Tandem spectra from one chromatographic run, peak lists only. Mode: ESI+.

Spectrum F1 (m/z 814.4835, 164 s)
BEGIN PEAKS
> 116.0427: 17
> 128.0811: 30
> 156.0791: 100
> 182.0978: 22
> 213.1428: 43
> 244.1773: 15
> 270.1934: 37
> 331.1367: 16
> 359.1340: 40
> 371.2834: 65
> 372.2850: 23
> 430.1739: 21
> 444.1902: 61
> 445.1916: 16
> 456.3394: 27
> 571.2934: 48
> 572.3025: 14
> 814.4809: 28
END PEAKS

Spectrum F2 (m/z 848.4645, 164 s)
BEGIN PEAKS
> 270.1896: 1
> 448.1790: 2
> 576.2952: 1
> 579.2543: 3
> 580.2650: 1
> 597.2855: 1
> 694.3264: 18
> 695.3321: 7
> 696.3261: 1
> 845.4895: 1
> 848.4645: 100
END PEAKS

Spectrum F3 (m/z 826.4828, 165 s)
BEGIN PEAKS
> 116.0434: 20
> 142.0623: 32
> 156.0791: 13
> 199.1257: 100
> 200.1290: 15
> 229.1378: 16
> 270.1925: 37
> 331.1371: 14
> 359.1339: 41
> 383.2831: 70
> 384.2870: 20
> 430.1728: 19
> 444.1903: 60
> 445.1930: 14
> 468.3376: 20
> 557.2774: 54
> 558.2814: 15
> 826.4839: 26
END PEAKS

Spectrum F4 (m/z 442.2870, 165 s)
BEGIN PEAKS
> 148.0491: 10
> 187.0524: 3
> 232.1517: 16
> 263.1723: 4
> 292.1761: 21
> 293.1797: 4
> 295.1621: 4
> 306.1927: 70
> 307.1949: 10
> 396.2453: 14
> 410.2584: 22
> 411.2647: 4
> 412.2400: 10
> 413.2407: 5
> 427.2625: 15
> 428.2717: 4
> 442.2868: 100
END PEAKS

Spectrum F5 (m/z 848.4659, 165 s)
BEGIN PEAKS
> 359.1325: 1
> 360.1327: 1
> 361.1291: 1
> 579.2613: 3
> 580.2670: 2
> 581.2597: 1
> 597.2739: 1
> 598.2841: 1
> 694.3284: 14
> 695.3307: 5
> 696.3329: 3
> 846.4324: 1
> 848.4644: 100
END PEAKS

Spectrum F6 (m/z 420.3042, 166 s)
BEGIN PEAKS
> 95.0560: 4
> 114.1005: 6
> 119.0593: 7
> 121.0363: 5
> 133.0757: 16
> 135.0563: 7
> 149.0734: 7
> 161.0738: 100
> 162.0778: 10
> 178.1023: 45
> 179.1056: 7
> 388.2834: 5
END PEAKS

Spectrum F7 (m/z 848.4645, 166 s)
BEGIN PEAKS
> 470.1666: 1
> 579.2620: 3
> 580.2692: 1
> 597.2657: 1
> 694.3259: 15
> 695.3269: 6
> 696.3312: 2
> 848.4649: 100
END PEAKS

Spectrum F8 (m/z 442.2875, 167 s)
BEGIN PEAKS
> 148.0488: 16
> 187.0541: 9
> 232.1520: 10
> 233.1556: 4
> 292.1756: 26
> 293.1805: 3
> 295.1668: 4
> 306.1934: 65
> 307.1955: 20
> 396.2466: 14
> 397.2540: 4
> 410.2586: 19
> 411.2644: 6
> 412.2380: 13
> 413.2482: 3
> 427.2636: 10
> 428.2721: 3
> 442.2877: 100
END PEAKS

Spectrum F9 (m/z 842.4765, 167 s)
BEGIN PEAKS
> 116.0434: 43
> 121.0387: 12
> 182.0435: 12
> 270.1930: 100
> 271.1973: 22
> 331.1377: 29
> 359.1335: 69
> 360.1367: 19
> 430.1755: 21
> 442.1749: 80
> 443.1783: 15
> 460.1878: 54
> 461.1893: 17
> 513.2829: 14
> 555.2610: 19
> 694.3266: 37
> 839.4759: 15
> 842.4735: 26
END PEAKS

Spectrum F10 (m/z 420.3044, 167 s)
BEGIN PEAKS
> 95.0577: 5
> 105.0410: 12
> 107.0546: 5
> 114.0993: 13
> 119.0568: 5
> 133.0765: 28
> 135.0561: 9
> 149.0720: 8
> 158.0761: 5
> 160.0914: 5
> 161.0743: 100
> 162.0780: 17
> 164.0881: 4
> 178.1021: 50
> 179.1073: 6
> 196.1520: 7
> 320.2519: 5
> 388.2716: 5
END PEAKS

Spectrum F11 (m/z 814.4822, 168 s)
BEGIN PEAKS
> 116.0436: 47
> 128.0810: 33
> 156.0793: 100
> 182.0434: 20
> 182.0979: 22
> 213.1419: 44
> 270.1931: 86
> 331.1374: 28
> 359.1345: 75
> 371.2822: 71
> 430.1740: 68
> 444.1906: 63
> 445.1928: 19
> 456.3385: 25
> 513.2744: 19
> 571.2928: 49
> 572.2950: 19
> 814.4824: 27
END PEAKS

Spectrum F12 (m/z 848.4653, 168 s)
BEGIN PEAKS
> 470.1652: 1
> 579.2594: 3
> 580.2607: 1
> 694.3281: 17
> 695.3282: 7
> 696.3318: 2
> 848.4647: 100
END PEAKS

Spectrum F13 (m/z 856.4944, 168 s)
BEGIN PEAKS
> 121.0384: 16
> 156.0798: 16
> 182.0429: 10
> 183.1297: 21
> 199.1245: 12
> 211.1262: 44
> 229.1374: 13
> 243.1556: 16
> 270.1932: 31
> 359.1307: 12
> 397.2989: 100
> 398.3023: 26
> 430.1727: 13
> 442.1759: 31
> 460.1852: 17
> 569.2778: 24
> 570.2819: 11
> 838.4818: 13
END PEAKS

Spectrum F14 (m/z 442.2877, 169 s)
BEGIN PEAKS
> 148.0497: 13
> 187.0532: 8
> 232.1500: 14
> 292.1739: 30
> 293.1779: 5
> 295.1651: 7
> 306.1917: 76
> 307.1950: 16
> 312.1470: 4
> 374.2583: 11
> 376.1690: 4
> 396.2426: 13
> 397.2482: 8
> 410.2601: 25
> 411.2663: 5
> 412.2383: 16
> 427.2653: 12
> 442.2888: 100
END PEAKS

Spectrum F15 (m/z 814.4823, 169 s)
BEGIN PEAKS
> 116.0431: 55
> 128.0809: 30
> 156.0790: 100
> 182.0425: 21
> 182.0978: 21
> 213.1419: 42
> 270.1924: 91
> 331.1376: 34
> 359.1336: 72
> 371.2825: 67
> 430.1736: 66
> 431.1778: 21
> 444.1911: 77
> 456.3380: 29
> 513.2753: 25
> 543.2605: 21
> 571.2944: 43
> 814.4800: 25
END PEAKS

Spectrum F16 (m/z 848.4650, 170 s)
BEGIN PEAKS
> 470.1655: 1
> 579.2618: 4
> 580.2603: 1
> 694.3260: 18
> 695.3305: 6
> 696.3229: 2
> 848.4651: 100
END PEAKS

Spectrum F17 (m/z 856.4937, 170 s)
BEGIN PEAKS
> 100.0826: 9
> 116.0434: 11
> 121.0386: 13
> 156.0787: 14
> 183.1288: 20
> 211.1266: 32
> 229.1363: 9
> 243.1546: 16
> 270.1928: 23
> 359.1337: 12
> 397.2986: 100
> 398.3024: 25
> 430.1728: 9
> 442.1749: 29
> 460.1839: 15
> 569.2774: 21
> 570.2794: 9
> 838.4764: 9
END PEAKS

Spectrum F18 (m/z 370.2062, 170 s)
BEGIN PEAKS
> 93.0396: 33
> 95.0565: 13
> 98.0302: 88
> 105.0401: 15
> 107.0569: 67
> 109.0727: 27
> 116.0430: 81
> 119.0576: 11
> 121.0747: 100
> 123.0899: 13
> 135.0922: 50
> 145.0774: 13
> 149.1089: 16
> 159.0955: 12
> 161.1098: 20
> 163.1258: 20
> 191.1607: 16
> 370.2050: 55
END PEAKS

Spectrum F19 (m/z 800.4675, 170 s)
BEGIN PEAKS
> 90.0232: 5
> 137.1078: 9
> 182.0415: 5
> 199.1244: 12
> 244.1746: 27
> 331.1392: 20
> 359.1331: 42
> 360.1386: 12
> 442.3206: 19
> 444.1901: 100
> 445.1930: 30
> 446.1926: 6
> 513.2772: 13
> 514.2776: 5
> 557.2772: 17
> 558.2850: 9
> 598.3291: 6
> 800.4653: 12
END PEAKS

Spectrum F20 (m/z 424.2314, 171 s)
BEGIN PEAKS
> 102.0621: 5
> 105.0405: 5
> 120.0749: 21
> 320.2482: 67
> 321.2522: 18
> 334.2650: 23
> 335.2673: 5
> 356.2263: 100
> 357.2294: 22
> 358.2233: 27
> 370.2420: 32
> 371.2459: 8
> 372.2408: 8
> 388.2536: 8
> 392.2046: 13
> 394.2025: 9
> 406.2224: 6
> 424.2302: 6
END PEAKS

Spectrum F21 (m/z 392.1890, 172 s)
BEGIN PEAKS
> 117.0420: 4
> 120.0139: 3
> 148.9993: 10
> 226.0237: 2
> 320.2481: 4
> 327.1470: 2
> 356.2206: 11
> 357.2337: 3
> 358.2238: 3
> 392.1896: 100
END PEAKS

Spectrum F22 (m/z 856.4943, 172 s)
BEGIN PEAKS
> 100.0826: 10
> 116.0429: 10
> 121.0374: 14
> 156.0806: 14
> 183.1283: 22
> 211.1262: 36
> 243.1551: 15
> 270.1916: 23
> 359.1343: 12
> 397.2990: 100
> 398.3027: 22
> 442.1746: 28
> 460.1868: 16
> 569.2783: 28
> 570.2800: 11
> 838.4781: 10
> 839.4901: 8
> 856.4949: 8
END PEAKS

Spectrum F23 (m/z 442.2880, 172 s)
BEGIN PEAKS
> 105.0419: 7
> 119.0573: 6
> 145.0776: 6
> 148.0518: 15
> 187.0538: 9
> 232.1526: 16
> 248.1452: 5
> 292.1754: 17
> 306.1922: 45
> 307.1974: 12
> 374.2579: 100
> 396.2457: 12
> 408.1516: 6
> 410.2389: 85
> 411.2429: 6
> 412.2395: 10
> 427.2663: 7
> 442.2882: 80
END PEAKS

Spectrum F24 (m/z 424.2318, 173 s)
BEGIN PEAKS
> 88.0448: 5
> 120.0751: 18
> 320.2485: 21
> 321.2516: 5
> 334.2643: 6
> 356.2262: 100
> 357.2296: 25
> 358.2233: 29
> 359.2273: 4
> 370.2427: 35
> 371.2461: 8
> 372.2417: 8
> 388.2544: 9
> 392.2036: 13
> 394.2011: 7
> 406.2195: 4
> 424.2316: 5
END PEAKS

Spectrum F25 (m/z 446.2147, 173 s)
BEGIN PEAKS
> 374.2588: 69
> 375.2626: 17
> 410.2369: 100
> 411.2404: 23
> 412.2338: 27
END PEAKS

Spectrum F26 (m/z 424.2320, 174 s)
BEGIN PEAKS
> 88.0445: 5
> 120.0750: 17
> 320.2482: 15
> 334.2642: 5
> 356.2262: 100
> 357.2292: 23
> 358.2241: 28
> 359.2276: 4
> 370.2426: 34
> 371.2457: 8
> 372.2403: 9
> 388.2537: 7
> 392.2040: 11
> 394.2021: 6
END PEAKS

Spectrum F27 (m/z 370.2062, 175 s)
BEGIN PEAKS
> 93.0392: 35
> 95.0550: 15
> 98.0301: 79
> 105.0409: 14
> 107.0573: 74
> 109.0731: 33
> 116.0433: 94
> 119.0574: 11
> 121.0743: 100
> 135.0917: 41
> 149.1094: 14
> 159.0947: 11
> 161.1101: 20
> 163.1272: 14
> 191.1599: 20
> 201.1449: 10
> 219.1572: 11
> 370.2057: 45
END PEAKS

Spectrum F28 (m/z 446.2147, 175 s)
BEGIN PEAKS
> 374.2586: 65
> 375.2619: 15
> 410.2366: 100
> 411.2395: 21
> 412.2345: 29
> 413.2376: 5
END PEAKS

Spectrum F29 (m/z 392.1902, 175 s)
BEGIN PEAKS
> 148.9988: 6
> 225.0256: 4
> 320.2492: 21
> 356.2260: 100
> 357.2309: 23
> 358.2226: 41
> 392.1884: 79
END PEAKS

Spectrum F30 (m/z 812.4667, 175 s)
BEGIN PEAKS
> 116.0430: 27
> 182.0430: 8
> 270.1924: 57
> 271.1965: 7
> 331.1381: 15
> 359.1334: 45
> 360.1366: 11
> 392.1896: 7
> 410.2365: 44
> 412.2357: 7
> 430.1741: 8
> 444.1905: 100
> 445.1927: 27
> 446.2064: 9
> 513.2754: 8
> 543.2609: 24
> 598.3306: 7
> 812.4669: 11
END PEAKS

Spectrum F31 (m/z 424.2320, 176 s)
BEGIN PEAKS
> 88.0446: 6
> 102.0619: 4
> 120.0752: 17
> 320.2481: 16
> 334.2643: 6
> 356.2261: 100
> 357.2299: 23
> 358.2241: 29
> 359.2266: 4
> 370.2425: 35
> 371.2457: 9
> 372.2403: 8
> 388.2535: 7
> 392.2046: 10
> 394.2013: 7
END PEAKS

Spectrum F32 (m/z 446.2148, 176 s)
BEGIN PEAKS
> 374.2582: 79
> 375.2619: 15
> 410.2365: 100
> 411.2407: 22
> 412.2350: 30
> 413.2402: 4
END PEAKS

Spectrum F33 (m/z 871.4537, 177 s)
BEGIN PEAKS
> 374.2581: 12
> 410.2366: 100
> 411.2402: 24
> 412.2349: 31
> 413.2379: 6
> 446.2149: 19
> 447.2172: 5
> 448.2122: 13
END PEAKS

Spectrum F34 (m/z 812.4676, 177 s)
BEGIN PEAKS
> 116.0429: 34
> 182.0424: 10
> 256.1751: 12
> 270.1927: 38
> 331.1381: 20
> 359.1329: 52
> 392.1884: 9
> 410.2357: 46
> 411.2419: 11
> 412.2386: 9
> 430.1746: 10
> 444.1903: 100
> 445.1937: 29
> 446.2086: 11
> 513.2758: 13
> 543.2621: 28
> 544.2644: 14
> 812.4675: 15
END PEAKS

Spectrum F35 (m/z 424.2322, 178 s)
BEGIN PEAKS
> 88.0447: 6
> 120.0753: 16
> 320.2484: 17
> 334.2653: 5
> 356.2262: 100
> 357.2296: 24
> 358.2238: 27
> 359.2270: 4
> 370.2427: 33
> 371.2467: 8
> 372.2405: 9
> 388.2543: 7
> 392.2036: 10
> 394.2010: 6
END PEAKS

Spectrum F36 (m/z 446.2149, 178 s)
BEGIN PEAKS
> 374.2582: 66
> 375.2609: 13
> 410.2365: 100
> 411.2400: 21
> 412.2350: 28
END PEAKS

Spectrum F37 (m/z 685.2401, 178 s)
BEGIN PEAKS
> 395.1993: 11
> 415.2007: 21
> 416.2069: 8
> 541.3059: 8
> 559.3214: 74
> 560.3252: 26
> 603.3140: 62
> 604.3158: 22
> 621.2397: 87
> 622.2416: 32
> 623.2388: 100
> 624.2396: 30
> 639.2499: 46
> 640.2513: 11
> 641.2499: 38
> 642.2533: 12
> 683.2379: 15
> 685.2408: 10
END PEAKS

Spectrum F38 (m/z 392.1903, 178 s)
BEGIN PEAKS
> 98.0301: 5
> 99.0142: 4
> 138.0263: 5
> 138.9795: 7
> 145.0620: 4
> 149.0000: 12
> 157.0645: 4
> 213.0397: 4
> 225.0280: 5
> 226.0308: 5
> 229.9927: 4
> 231.0513: 7
> 320.2500: 13
> 356.2262: 66
> 357.2286: 13
> 358.2219: 18
> 359.2307: 4
> 392.1892: 100
END PEAKS

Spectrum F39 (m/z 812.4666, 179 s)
BEGIN PEAKS
> 116.0430: 36
> 182.0413: 9
> 270.1922: 45
> 271.1958: 10
> 331.1372: 21
> 359.1335: 58
> 360.1330: 10
> 392.1917: 14
> 410.2365: 57
> 411.2412: 13
> 412.2365: 10
> 444.1903: 100
> 445.1935: 32
> 446.2110: 21
> 513.2773: 9
> 543.2612: 35
> 544.2637: 10
> 812.4644: 20
END PEAKS

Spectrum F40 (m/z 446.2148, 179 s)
BEGIN PEAKS
> 374.2581: 65
> 375.2616: 15
> 410.2363: 100
> 411.2396: 23
> 412.2340: 28
> 413.2364: 4
END PEAKS

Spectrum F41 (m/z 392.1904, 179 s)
BEGIN PEAKS
> 97.0353: 6
> 98.0300: 4
> 130.0602: 5
> 131.0605: 9
> 138.9815: 4
> 148.9996: 17
> 227.0201: 4
> 231.0527: 4
> 249.0623: 5
> 304.2565: 5
> 320.2453: 19
> 356.2258: 99
> 357.2294: 26
> 358.2229: 30
> 359.2247: 7
> 390.2527: 4
> 392.1892: 100
END PEAKS

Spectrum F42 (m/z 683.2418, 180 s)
BEGIN PEAKS
> 227.0745: 8
> 353.1992: 13
> 395.1975: 9
> 415.2035: 24
> 547.2874: 9
> 559.3221: 71
> 560.3264: 22
> 603.3144: 57
> 604.3148: 25
> 621.2389: 96
> 622.2422: 29
> 623.2367: 100
> 624.2423: 22
> 639.2492: 33
> 640.2571: 12
> 641.2496: 39
> 642.2556: 9
> 683.2380: 9
END PEAKS

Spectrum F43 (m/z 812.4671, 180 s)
BEGIN PEAKS
> 116.0443: 26
> 182.0434: 8
> 185.1080: 6
> 256.1747: 7
> 270.1930: 41
> 331.1374: 21
> 359.1341: 49
> 360.1378: 13
> 392.1887: 8
> 410.2354: 48
> 444.1920: 100
> 445.1943: 33
> 446.2033: 9
> 543.2632: 24
> 544.2684: 8
> 598.3302: 6
> 697.4016: 6
> 812.4675: 14
END PEAKS

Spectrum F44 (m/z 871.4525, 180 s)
BEGIN PEAKS
> 374.2585: 9
> 410.2365: 100
> 411.2400: 25
> 412.2350: 31
> 413.2380: 7
> 446.2146: 21
> 448.2114: 12
END PEAKS

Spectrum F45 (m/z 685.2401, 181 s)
BEGIN PEAKS
> 276.1092: 12
> 395.1974: 19
> 415.1998: 25
> 541.3128: 13
> 559.3214: 81
> 560.3268: 30
> 603.3139: 70
> 604.3181: 23
> 621.2416: 100
> 622.2435: 41
> 623.2368: 95
> 624.2399: 29
> 639.2488: 52
> 640.2554: 17
> 641.2491: 34
> 642.2562: 10
> 683.2363: 16
> 685.2408: 10
END PEAKS

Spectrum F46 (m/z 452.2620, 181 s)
BEGIN PEAKS
> 70.0307: 8
> 102.0616: 45
> 120.0761: 34
> 374.2597: 40
> 375.2610: 51
> 376.2621: 9
> 380.3085: 10
> 384.2595: 19
> 386.2556: 13
> 398.2764: 8
> 410.1985: 19
> 411.2013: 10
> 411.2428: 35
> 412.2365: 100
> 413.2364: 53
> 416.2859: 86
> 417.2881: 21
> 418.2856: 35
END PEAKS

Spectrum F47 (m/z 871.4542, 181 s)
BEGIN PEAKS
> 374.2587: 7
> 410.2375: 100
> 411.2399: 23
> 412.2361: 27
> 413.2383: 5
> 446.2156: 19
> 448.2116: 14
END PEAKS

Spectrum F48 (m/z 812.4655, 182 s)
BEGIN PEAKS
> 116.0434: 26
> 182.0418: 10
> 256.1746: 15
> 270.1923: 55
> 331.1369: 28
> 359.1333: 65
> 360.1341: 10
> 374.2536: 9
> 410.2355: 23
> 416.1553: 13
> 430.1720: 17
> 444.1880: 100
> 445.1942: 31
> 446.1881: 15
> 454.3203: 10
> 543.2593: 34
> 544.2621: 16
> 812.4647: 19
END PEAKS

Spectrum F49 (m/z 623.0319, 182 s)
BEGIN PEAKS
> 289.9312: 6
> 290.9146: 4
> 329.9475: 4
> 331.9440: 9
> 351.9500: 7
> 353.9467: 4
> 373.9566: 4
> 393.9635: 21
> 413.9718: 14
> 415.9660: 13
> 455.9826: 17
> 457.9778: 6
> 475.9897: 19
> 477.9854: 36
> 540.0037: 88
> 541.0067: 9
> 558.0151: 30
> 623.0321: 100
END PEAKS

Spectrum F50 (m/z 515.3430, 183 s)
BEGIN PEAKS
> 276.1807: 4
> 388.2385: 100
> 389.2415: 25
> 515.3423: 42
END PEAKS

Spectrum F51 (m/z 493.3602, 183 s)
BEGIN PEAKS
> 100.0830: 6
> 113.0319: 100
> 114.0349: 10
> 236.1849: 13
> 254.1968: 31
> 255.2006: 7
> 316.2162: 13
> 334.2270: 14
> 335.2957: 6
> 350.2597: 5
> 353.3058: 4
> 363.2928: 5
> 381.3033: 32
> 382.3057: 8
END PEAKS

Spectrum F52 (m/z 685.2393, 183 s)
BEGIN PEAKS
> 248.1146: 14
> 403.2150: 12
> 415.2027: 24
> 541.3076: 14
> 559.3233: 100
> 560.3248: 28
> 603.3126: 74
> 604.3146: 29
> 621.2396: 88
> 622.2407: 46
> 623.2358: 96
> 624.2459: 43
> 639.2503: 32
> 640.2517: 20
> 641.2464: 28
> 642.2520: 13
> 683.2353: 12
> 683.4375: 27
END PEAKS

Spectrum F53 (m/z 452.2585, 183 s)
BEGIN PEAKS
> 70.0301: 28
> 88.0459: 18
> 102.0622: 82
> 105.0421: 21
> 120.0757: 65
> 138.0296: 23
> 366.1689: 21
> 374.2564: 16
> 388.1734: 17
> 398.2761: 17
> 410.1975: 71
> 411.2051: 22
> 412.1986: 53
> 416.2846: 100
> 417.2924: 43
> 418.2805: 38
END PEAKS

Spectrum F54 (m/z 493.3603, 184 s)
BEGIN PEAKS
> 100.0826: 9
> 113.0319: 100
> 114.0353: 7
> 236.1847: 12
> 254.1969: 29
> 255.2005: 4
> 316.2158: 11
> 334.2283: 11
> 335.2953: 5
> 350.2607: 4
> 363.2914: 5
> 381.3033: 31
> 382.3067: 7
END PEAKS

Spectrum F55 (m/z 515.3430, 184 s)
BEGIN PEAKS
> 388.2381: 100
> 389.2420: 25
> 515.3427: 42
END PEAKS

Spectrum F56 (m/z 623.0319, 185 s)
BEGIN PEAKS
> 289.9320: 5
> 331.9432: 10
> 351.9505: 7
> 393.9634: 19
> 413.9713: 12
> 415.9652: 12
> 455.9829: 15
> 457.9806: 6
> 475.9901: 19
> 477.9850: 33
> 540.0040: 87
> 541.0074: 10
> 558.0150: 27
> 623.0319: 100
END PEAKS

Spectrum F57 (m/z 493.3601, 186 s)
BEGIN PEAKS
> 100.0826: 8
> 113.0319: 100
> 114.0354: 7
> 236.1848: 12
> 254.1970: 29
> 255.2008: 5
> 316.2161: 13
> 334.2276: 11
> 335.2956: 4
> 350.2599: 5
> 363.2922: 5
> 381.3030: 30
> 382.3072: 7
END PEAKS

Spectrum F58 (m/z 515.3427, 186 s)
BEGIN PEAKS
> 276.1800: 5
> 388.2383: 100
> 389.2418: 26
> 515.3421: 40
END PEAKS

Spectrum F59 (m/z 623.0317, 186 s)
BEGIN PEAKS
> 289.9305: 5
> 290.9125: 4
> 331.9436: 10
> 351.9510: 7
> 393.9628: 19
> 413.9697: 12
> 415.9654: 12
> 455.9823: 16
> 457.9781: 5
> 475.9893: 20
> 477.9850: 33
> 478.9829: 4
> 540.0040: 84
> 541.0059: 10
> 558.0146: 27
> 623.0316: 100
END PEAKS

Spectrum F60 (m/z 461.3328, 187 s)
BEGIN PEAKS
> 136.0506: 54
> 137.0534: 6
> 153.0790: 17
> 168.0806: 100
> 168.1162: 13
> 169.0838: 13
> 185.1086: 61
> 186.1121: 6
> 237.1795: 6
> 283.1882: 19
> 323.2220: 54
> 324.2234: 10
END PEAKS

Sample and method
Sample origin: Moorena bouillonii
Instrument: impact HD
Material: cyanobacterial biomass
Latitude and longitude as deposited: 13.45 N, 144.66 E
Setting: Guam
Extract: dichloromethane-methanol (2:1)
Shrimp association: shrimp
Title: Moorena bouillonii extracts
Accession: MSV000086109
